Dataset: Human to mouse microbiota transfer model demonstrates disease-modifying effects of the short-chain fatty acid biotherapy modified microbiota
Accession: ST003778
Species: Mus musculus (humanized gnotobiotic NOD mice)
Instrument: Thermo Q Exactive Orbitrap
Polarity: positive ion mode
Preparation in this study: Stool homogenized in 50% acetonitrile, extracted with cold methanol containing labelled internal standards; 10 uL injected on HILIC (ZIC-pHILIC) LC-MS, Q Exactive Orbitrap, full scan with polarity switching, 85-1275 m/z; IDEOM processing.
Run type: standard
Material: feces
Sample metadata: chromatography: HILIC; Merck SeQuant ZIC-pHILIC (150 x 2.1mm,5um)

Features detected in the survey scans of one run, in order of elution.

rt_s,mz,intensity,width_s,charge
1190,352.8763,1.2e5,161,-
1190,169.1216,1.0e5,16,-
1193,308.8863,3.3e5,178,-
1193,462.3498,1.9e5,8,-
1194,342.8610,9.9e4,9,-
1195,250.8923,1.2e5,60,-
1196,212.1168,2.2e5,80,-
1196,374.8580,2.2e5,123,-
1196,212.0789,2.0e5,8,-
1196,340.2038,2.0e5,43,-
1196,212.0682,1.5e5,47,-
1198,576.7460,9.0e4,29,-
1200,410.8253,1.7e5,99,-
1200,212.1761,9.2e4,20,-
1201,474.8062,1.3e5,70,-
1202,212.1122,1.8e5,9,-
1202,453.2919,9.0e4,5,-
1203,340.7176,1.3e5,20,-
1204,89.0711,5.6e5,27,-
1204,115.1232,2.5e5,71,-
1204,212.0570,2.0e5,8,-
1205,274.9334,9.5e4,150,-
1206,168.9465,4.9e5,147,-
1206,340.3279,2.2e5,18,-
1206,212.1286,2.1e5,9,-
1206,340.1801,1.5e5,16,-
1206,145.1339,1.0e5,34,-
1208,251.0545,1.2e5,25,-
1209,307.2131,1.3e5,77,2
1210,89.0710,6.4e5,6,-
1210,300.7066,1.8e5,33,-
1212,212.1123,1.6e5,5,-
1213,453.4100,1.2e5,37,-
1213,380.9013,1.1e5,30,-
1213,440.8294,9.9e4,69,-
1213,164.0929,9.5e4,101,-
1214,352.2533,1.6e5,12,-
1214,212.0616,1.5e5,10,-
1214,227.1992,9.2e4,7,-
1216,340.3160,1.9e5,10,-
1216,212.1231,1.8e5,12,-
1217,186.9446,1.4e5,208,-
1217,453.2783,1.2e5,24,-
1217,246.9114,9.7e4,29,-
1217,126.0552,9.3e4,110,-
1217,166.1079,9.1e4,62,-
1218,340.1903,2.0e5,8,-
1221,169.1220,8.9e4,31,-
1222,89.0711,6.7e5,8,-
1222,89.1074,3.7e5,90,-
1222,340.2942,2.1e5,21,-
1222,188.1288,2.0e5,346,-
1223,472.3784,9.6e4,15,-
1224,212.1168,2.2e5,8,-
1224,340.2040,1.7e5,38,-
1225,178.9035,2.1e5,332,-
1225,340.3316,1.5e5,5,-
1228,235.1179,1.3e5,82,-
1228,146.0814,9.6e4,26,-
1229,213.1783,1.8e5,8,-
1229,340.3276,1.8e5,12,-
1229,88.0757,1.5e5,107,-
1229,453.2783,1.3e5,64,-
1229,340.7186,1.0e5,9,-
1229,324.8599,1.0e5,93,-
1231,576.7456,1.1e5,28,-
1233,318.8437,1.0e5,125,-
1233,212.1349,9.2e4,27,-
1234,340.2942,1.9e5,12,-
1234,340.3157,1.5e5,42,-
1234,212.1232,1.3e5,27,-
1235,702.4961,9.2e4,66,-
1236,340.1916,1.6e5,31,-
1236,340.3399,1.0e5,9,-
1238,212.0789,1.9e5,9,-
1239,137.9841,6.6e5,726,-
1239,140.0215,1.6e5,305,-
1239,454.8149,1.1e5,6,-
1239,167.0931,1.0e5,9,-
1239,357.2831,9.8e4,59,-
1242,362.2416,1.5e5,61,-
1242,252.0487,1.4e5,77,-
1243,212.1122,1.9e5,9,-
1245,175.1447,2.3e5,63,-
1245,212.0575,1.5e5,11,-
1245,404.8092,1.2e5,11,-
1246,242.9143,9.8e4,61,-
1247,212.1286,1.5e5,13,-
1247,148.0396,1.3e5,61,-
1247,340.1796,1.1e5,10,-
1247,453.4099,9.9e4,8,-
1247,396.8658,9.5e4,45,-
1250,355.2232,1.7e5,140,-
1251,227.1524,9.3e4,12,-
1253,340.2942,1.4e5,13,-
1255,576.7463,8.9e4,35,-
1256,147.1688,1.5e5,88,-
1257,103.1231,1.3e5,98,-
1257,227.1992,9.6e4,14,-
1261,422.8191,9.1e4,54,-
1262,125.0381,1.3e5,311,-
1263,203.9562,2.3e5,231,-
1263,160.1811,9.5e4,75,-
1264,339.8701,1.7e5,106,3
1264,134.1178,9.3e4,13,-
1266,340.3287,1.0e5,9,-
1267,395.2159,3.1e5,191,-
1267,359.2345,1.9e5,94,-
1269,89.1074,5.0e5,95,-
1270,338.8362,1.5e5,103,-
1272,359.7355,1.1e5,18,-
1274,303.9031,2.2e5,160,-
1275,89.0710,7.0e5,10,-
1275,273.8984,9.1e4,81,-
1276,340.2942,9.5e4,14,-
1279,512.7690,9.6e4,19,-
1285,89.0710,6.3e5,5,-
1286,111.0393,1.1e5,28,-
1287,136.9501,3.7e5,445,-
1287,412.8304,1.3e5,11,-
1289,212.0789,1.4e5,11,-
1290,368.8414,2.2e5,290,-
1293,89.0710,6.4e5,8,-
1294,142.1171,1.5e5,72,-
1294,321.9138,9.0e4,64,-
1296,100.1119,2.6e5,17,-
1297,212.0619,1.4e5,7,-
1297,304.9376,3.2e5,212,-
1297,212.1286,1.6e5,13,-
1297,340.3278,9.2e4,10,-
1298,343.8960,1.0e5,157,-
1299,218.8959,2.7e5,298,-
1299,342.8611,1.2e5,49,-
1300,302.8693,4.4e5,432,-
1302,263.9109,2.9e5,258,-
1302,212.1122,1.6e5,14,-
1303,101.1075,1.1e5,44,-
1303,386.8520,9.8e4,9,-
1306,157.0288,3.0e5,431,-
1313,89.0710,5.5e5,7,-
1313,171.9598,2.6e5,362,-
1313,133.0974,2.1e5,138,-
1316,89.0710,5.1e5,8,-
1317,100.1119,2.1e5,13,-
1325,89.0710,4.0e5,9,-
1325,102.0340,3.0e5,4,-
1325,122.5474,2.0e5,4,-
1325,111.0394,1.7e5,4,-
1325,100.1119,1.6e5,7,-
1325,212.0680,1.3e5,18,-
1325,164.0673,1.3e5,116,-
1325,340.3287,9.8e4,14,-
1326,212.1292,2.3e5,20,-
1327,212.0789,1.6e5,26,-
1335,212.0619,2.1e5,5,-
1337,212.1123,1.6e5,14,-
1341,256.9761,9.3e4,143,-
1345,88.0756,1.2e5,28,-
1345,212.1348,1.1e5,7,-
1357,142.9484,9.1e4,111,-
1363,102.0340,2.5e5,4,-
1363,111.0393,1.7e5,5,-
1363,122.5474,1.7e5,6,-
1365,212.1123,2.2e5,19,-
1369,88.0755,1.2e5,12,-
1370,212.1291,2.0e5,11,-
1373,212.1349,1.1e5,29,-
1374,212.0565,1.3e5,13,-
1379,180.9402,1.1e5,290,-
1383,89.0711,3.2e5,17,-
1383,212.1290,2.1e5,8,-
1383,100.1120,1.7e5,37,-
1386,88.0754,1.1e5,13,-
1387,212.0678,1.8e5,22,-
1387,100.1119,1.2e5,4,-
1391,88.0754,1.2e5,5,-
1392,100.1120,1.3e5,7,-
1398,123.0405,7.0e5,472,-
1401,88.0755,1.2e5,15,-
1403,212.1122,2.5e5,19,-
1403,212.1341,1.3e5,9,-
1406,212.0623,1.3e5,9,-
1407,89.0711,3.3e5,223,-
1410,100.1120,1.4e5,21,-
1411,88.0755,1.2e5,5,-
1417,175.1195,2.1e5,58,-
1417,88.0755,1.0e5,6,-
1421,212.0617,2.3e5,12,-
1425,100.1120,1.2e5,23,-
1429,212.1122,3.0e5,7,-
1434,212.0790,3.4e5,28,-
1436,102.0340,1.9e5,4,-
1437,212.0113,9.3e4,39,-
1438,212.1290,3.4e5,14,-
1438,212.0556,2.1e5,7,-
1448,100.1121,1.3e5,12,-
1448,212.1751,1.0e5,11,-
1452,212.0190,9.0e4,6,-
1453,100.1120,1.3e5,16,-
1457,212.0136,1.1e5,9,-
